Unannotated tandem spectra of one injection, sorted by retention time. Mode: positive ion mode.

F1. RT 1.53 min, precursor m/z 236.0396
162.0549 100
144.0460 24
134.0619 21
202.0204 19
206.0140 19
220.0277 18
218.0138 14
116.0484 13
184.0064 12
163.0595 11
192.0342 10
174.0214 9
231.9663 8
208.0222 8
133.0550 7
210.0096 7
200.0020 6
157.0147 6
219.9693 6
224.0248 5
172.0060 5
207.0199 5
234.0105 5
154.9779 5
118.0591 5
196.9972 4
190.0168 4
148.0359 4

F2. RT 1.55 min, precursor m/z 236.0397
162.0548 100
144.0446 38
206.0116 26
202.0175 23
116.0491 23
224.0247 15
163.0590 15
134.0603 14
174.0225 13
208.0261 13
220.0267 13
192.0309 12
89.0376 11
190.0166 9
200.0008 8
219.9661 8
135.0624 8
218.0160 7
106.0660 6
205.9899 6
210.0452 6
148.0369 6
172.0045 6
211.0483 5
146.0603 5
175.0271 5
184.0063 5
231.9675 5

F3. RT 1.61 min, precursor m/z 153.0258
144.0440 100
116.0490 74
89.0373 66
117.0555 64
119.0199 48
128.0301 37
117.0303 30
116.0260 30
133.0527 27
148.0058 27
115.0429 25
145.0515 24
146.0653 20
106.0669 19
118.0563 17
105.0628 17
149.0484 17
134.0617 17
137.0307 16
92.0485 15
101.0051 15
104.0520 15
98.0147 15
125.8338 14
107.0495 14
114.0310 14
90.0466 14
93.0371 13

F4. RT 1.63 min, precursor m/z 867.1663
453.0612 100
471.0721 29
454.0635 21
282.0287 7
472.0748 7
455.0673 5
264.0188 5
473.0772 2
246.0067 2

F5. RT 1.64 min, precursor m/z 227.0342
162.0552 100
144.0437 36
116.0492 30
202.0188 19
184.0073 16
206.0110 16
134.0589 12
220.0285 12
224.0233 10
218.0139 10
208.0289 10
210.0421 8
200.0030 7
190.0173 7
163.0580 6
192.0313 6
148.0400 6
174.0225 5
172.0050 5
223.0113 5
89.0383 4
175.0083 4
117.0530 4
174.9875 4
209.0354 3
106.0622 3
207.0184 3
170.9991 3

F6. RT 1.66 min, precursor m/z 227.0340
162.0544 100
116.0487 29
144.0449 24
210.0426 22
206.0131 20
220.0288 20
202.0169 17
200.0029 17
184.0091 15
224.0234 15
134.0597 14
174.0236 14
190.0184 12
218.0133 11
192.0330 10
148.0374 9
172.0060 8
163.0590 8
185.0122 8
208.0267 7
184.9707 6
106.0608 6
174.9871 6
221.0299 5
178.9927 5
92.0484 5
107.0461 5
117.0496 5

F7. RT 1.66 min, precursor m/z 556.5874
162.0545 100
273.0231 94
509.0204 28
282.0280 24
359.0366 24
190.0518 23
264.0142 21
208.0633 17
300.0369 16
491.0053 16
104.0527 15
510.0144 12
238.0435 12
453.0530 12
527.0303 11
412.0720 11
511.0283 11
240.0308 11
163.0634 10
380.0089 10
393.0810 10
246.0056 10
246.0724 10
349.2573 9
161.0929 9
195.1192 9
492.0046 9
209.0712 9

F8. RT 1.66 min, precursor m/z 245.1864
162.0554 100
220.0279 27
144.0447 25
202.0176 20
238.0395 15
116.0495 14
206.0126 13
163.0587 13
134.0587 11
192.0322 10
224.0235 10
184.0076 10
218.0123 9
236.0215 9
174.0231 9
200.0014 9
210.0444 8
190.0159 5
208.0255 4
136.0740 4
145.0468 4
203.0240 3
172.0066 3
242.0337 3
190.0454 3
209.0334 2
225.0277 2
228.0533 2

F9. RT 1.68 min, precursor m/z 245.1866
162.0552 100
144.0446 21
116.0491 20
202.0191 20
210.0442 18
220.0276 18
206.0131 17
236.0222 14
238.0388 13
134.0606 13
218.0133 13
184.0061 12
224.0224 12
200.0017 12
174.0223 10
192.0336 9
190.0152 7
208.0296 7
172.0069 6
163.0584 5
145.0464 4
136.0769 4
148.0387 4
230.0842 3
107.0475 3
223.0127 3
86.0959 3
171.0014 3

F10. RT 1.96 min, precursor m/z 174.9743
174.9718 100
156.9644 29
134.9426 27
157.9601 25
138.9535 20
116.9763 20
142.9826 17
88.0213 17
145.0540 16
116.0468 16
127.0431 16
117.0331 15
108.9411 14
136.9888 14
114.9669 13
98.9755 13
158.9612 13
78.9975 12
150.0410 12
106.9949 12
143.0347 12
147.0608 12
161.0449 12
140.9566 11
170.9573 11
119.0200 11
121.9505 11
141.0106 11

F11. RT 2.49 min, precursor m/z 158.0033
128.0488 100
146.0599 56
132.0470 20
130.0647 18
129.0500 15
142.9829 12
147.0618 11
152.9534 10
134.9443 9
117.0611 9
102.9544 9
129.0746 7
133.9787 7
120.0231 7
145.0500 7
93.0065 6
91.0538 6
154.9507 6
83.9768 6
135.0782 6
140.0350 6
106.9890 6
118.0671 6
110.0395 6
138.0342 6
128.0220 6
143.0314 5
131.0743 5

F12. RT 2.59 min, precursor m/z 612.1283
421.0697 100
248.0223 80
266.0333 64
230.0114 43
439.0795 37
422.0746 31
146.0619 21
249.0270 21
238.0456 19
284.0427 17
192.0666 14
440.0834 13
204.0809 13
267.0384 13
213.1236 12
299.1428 11
231.0108 11
86.0951 10
607.1940 10
167.0513 9
222.0594 9
333.0683 9
429.1736 9
282.1882 9
434.6850 9
110.0705 9
514.2291 9
257.0320 9

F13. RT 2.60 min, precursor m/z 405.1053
214.0481 100
215.0522 13
146.0598 12
361.0788 9
247.0277 6
102.0565 5
186.0550 5
208.0635 5
232.0578 5
175.0877 5
247.0933 5
353.1210 5
363.0980 5
207.1109 5
248.0229 5
379.0943 5
266.0304 4
238.0387 4
124.0407 4
250.0795 4
343.9775 4
265.1744 4
358.1808 4
259.9785 4
363.9147 4
389.9915 4
321.0787 4
106.0700 4

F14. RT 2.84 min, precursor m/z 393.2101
393.2104 100
120.0790 29
136.0791 25
121.0645 18
169.1329 18
147.0467 18
149.0674 17
197.1264 16
177.0544 16
130.0498 16
116.0728 15
181.0997 15
279.1242 15
119.0504 14
110.0720 14
230.1326 14
270.1666 13
201.1252 13
238.1078 13
250.0810 13
241.0434 12
223.0278 12
192.0600 12
354.8950 12
149.0952 11
158.0902 11
86.1089 11
128.1096 11

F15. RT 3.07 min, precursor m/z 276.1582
191.0847 100
263.0764 98
120.0790 84
233.1313 67
218.1094 63
91.0530 52
265.0897 52
205.1044 51
178.0776 48
117.0686 47
235.0753 47
207.0799 44
234.9501 44
114.1028 40
157.1086 39
171.0439 39
179.0851 39
248.0783 37
247.0756 33
231.1205 32
129.0685 32
143.0503 31
105.0691 30
155.0846 29
216.9424 28
266.0908 25
144.0547 24
203.0867 23

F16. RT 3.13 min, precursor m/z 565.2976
221.1273 100
306.1428 67
249.1257 50
120.0797 31
86.0966 28
276.1313 21
143.1174 21
222.1361 19
349.1872 18
250.1229 18
242.1467 17
177.0556 16
136.0735 16
377.1808 15
129.1022 15
299.0769 15
352.1409 14
205.1037 13
129.0669 13
157.1308 13
189.1229 13
288.1360 12
411.0973 12
167.0818 12
259.1088 12
317.1851 12
245.0852 12
201.1236 12

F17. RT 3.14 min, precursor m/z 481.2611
481.2621 100
177.0549 48
187.1429 17
145.0302 14
425.0306 12
287.0434 11
110.0698 11
225.0699 11
141.1011 9
230.1210 9
271.0926 9
169.0766 9
340.1450 9
185.1636 9
129.1014 8
213.0853 8
188.1512 8
207.1180 8
286.0927 8
101.0697 8
192.0983 8
287.1258 8
225.0989 8
258.1126 8
120.0799 8
199.1025 8
305.1296 8
422.2104 7

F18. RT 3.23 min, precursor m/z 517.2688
206.1193 100
253.1650 65
342.2329 59
157.1347 59
360.1534 52
102.0534 50
120.0817 48
156.0774 46
159.0813 45
112.0859 45
173.0912 45
115.0859 43
98.0959 42
136.0765 40
277.1902 40
171.1165 40
217.1353 40
244.1614 40
214.1224 36
185.1024 36
219.1504 35
323.1774 34
144.1038 34
251.0988 34
356.2090 34
303.1409 33
486.3214 33
341.2313 33

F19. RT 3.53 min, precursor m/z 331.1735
259.1525 100
331.1720 93
260.1548 26
91.0536 10
227.0539 9
274.1084 8
329.1773 7
329.1143 7
130.0420 7
201.1103 7
245.1055 7
96.0700 6
128.0565 6
185.0637 6
128.9842 6
201.0815 6
181.0963 6
136.1060 6
191.0941 6
176.0435 5
252.0780 5
79.0558 5
171.0574 5
120.0807 5
122.0361 5
183.0971 5
241.1235 5
182.0418 5

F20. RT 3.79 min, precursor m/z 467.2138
465.1996 100
467.2137 78
156.0757 19
110.0706 10
450.1676 7
130.0652 6
464.2059 6
323.1979 5
452.1882 5
267.1722 4
159.1133 4
192.0861 4
199.0758 4
271.1740 4
281.1323 4
365.1697 4
145.1026 4
290.1564 3
163.1102 3
88.0419 3
145.0228 3
447.7671 3
243.1312 3
86.0979 3
271.1184 3
229.0393 3
315.1291 3
248.0347 3

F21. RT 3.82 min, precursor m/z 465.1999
465.1974 100
156.0760 16
463.2159 13
188.0751 11
448.3347 10
120.0816 9
215.1417 9
263.0754 8
327.0189 8
450.1791 8
110.0712 8
230.0784 8
176.1085 8
332.2379 7
129.1039 7
223.1537 7
103.0533 7
326.1701 7
205.0788 6
166.0852 6
247.1352 6
427.2155 6
174.1324 6
84.0461 6
87.1006 6
98.9789 6
217.1484 6
335.8931 6

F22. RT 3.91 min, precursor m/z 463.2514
391.2307 100
463.2495 82
450.1756 26
392.2337 25
461.3013 14
104.0524 11
461.2556 10
150.0618 10
120.0882 10
266.1285 10
213.1197 10
162.0597 10
312.6639 9
256.0941 9
110.0712 9
451.1767 9
137.0606 9
435.1890 9
211.1469 9
393.2359 9
156.0791 8
243.0810 8
102.0527 8
255.0923 8
181.0668 8
178.1309 7
132.1027 7
333.1823 7

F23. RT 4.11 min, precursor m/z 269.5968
177.0564 100
145.0266 70
218.9974 67
179.0004 48
240.0761 46
200.9852 41
149.0583 40
235.9923 36
237.0086 35
198.9977 33
253.0245 32
192.0724 32
133.0190 31
232.0277 27
241.0835 21
206.0763 21
210.0191 21
50.0246 19
117.0321 19
133.0618 19
145.0557 19
218.0566 19
141.0956 19
191.0002 19
222.1037 19
103.9209 18
89.0539 18
191.0493 18

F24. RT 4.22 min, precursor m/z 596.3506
344.1722 100
345.1771 52
343.1648 41
470.2628 29
593.3314 23
594.3346 22
469.2526 19
468.2489 16
346.1800 12
596.3472 9
471.2699 7
285.1583 6
166.0864 5
325.1512 3
451.2413 3
341.1882 2
301.1557 2
180.1059 2

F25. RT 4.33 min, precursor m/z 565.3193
565.3228 100
470.2884 65
493.2987 47
563.3599 43
137.0605 39
177.0566 32
309.1991 24
259.1067 23
494.3032 22
131.0505 20
311.1748 20
267.1756 18
116.0674 18
411.2110 17
160.0526 17
425.2013 17
471.2744 17
491.1738 15
530.3250 15
523.1627 15
167.1079 15
251.1515 14
344.6648 14
429.2373 14
227.1450 14
308.1562 14
199.0712 14
312.2015 14

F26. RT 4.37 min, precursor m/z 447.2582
375.2348 100
447.2564 62
376.2383 14
177.0536 4
301.0857 4
119.0867 4
199.1446 3
151.1111 3
445.2573 3
105.0717 3
147.1164 3
187.1463 3
314.0922 3
133.1019 3
317.1953 3
223.1286 3
156.0745 3
107.0853 3
136.0619 3
272.1994 3
109.0988 3
251.1205 3
293.9526 2
161.1315 2
349.1606 2
377.2369 2
430.1455 2
134.0254 2

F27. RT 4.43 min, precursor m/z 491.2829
491.2822 100
419.2627 83
420.2650 16
351.1831 15
369.1933 7
447.2491 6
247.0860 5
205.0864 5
255.1705 5
323.0941 4
109.1030 4
130.0856 4
387.2066 4
159.1141 4
260.1695 4
489.2078 4
301.1541 4
241.0910 4
229.1535 4
304.1791 3
421.2627 3
475.3239 3
465.2496 3
389.2668 3
149.0919 3
431.2819 3
166.0839 3
84.0819 3

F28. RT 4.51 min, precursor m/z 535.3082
535.3073 100
463.2860 72
464.2907 18
142.9385 11
177.0533 7
533.3776 7
211.0717 5
157.0995 4
480.3516 4
533.3069 4
147.0429 4
237.1433 4
120.0811 4
187.1464 4
255.1116 4
137.0934 4
502.2565 4
532.1980 4
367.1850 4
93.0754 4
351.0883 4
463.2232 3
445.7624 3
149.1356 3
463.3480 3
387.2154 3
517.2977 3
532.3337 3

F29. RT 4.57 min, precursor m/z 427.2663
427.2626 100
159.1176 31
137.0593 29
147.1159 28
177.0571 26
277.1544 26
157.1008 25
147.0431 25
199.1455 24
389.1461 23
211.1440 23
283.2025 23
139.1118 22
347.2153 22
425.2323 21
254.1770 21
261.1605 21
171.1166 20
307.2489 20
163.1099 20
201.1320 20
257.2032 20
260.1703 20
91.0539 19
319.2214 18
328.3535 18
176.1464 18
235.1546 18

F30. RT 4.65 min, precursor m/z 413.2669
413.2638 100
93.0678 34
411.2202 32
241.1267 25
86.0628 21
120.0797 21
388.8801 20
268.7081 20
119.0851 20
145.0214 20
355.2611 19
378.2669 19
110.0728 18
304.9156 18
376.2591 18
379.3049 18
179.1514 17
239.1275 17
101.0611 16
146.0788 16
162.0911 16
145.1074 16
231.1320 15
310.6808 15
266.1334 15
320.6584 15
323.2087 15
142.0891 15

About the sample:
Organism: Mus musculus
MS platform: maXis
Sample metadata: treatment: GOS in drinking water; method: C18 reverse phase, positive ESI LC-MS/MS; treatment stage: Treatment; time: day of treatment: d1; material: feces
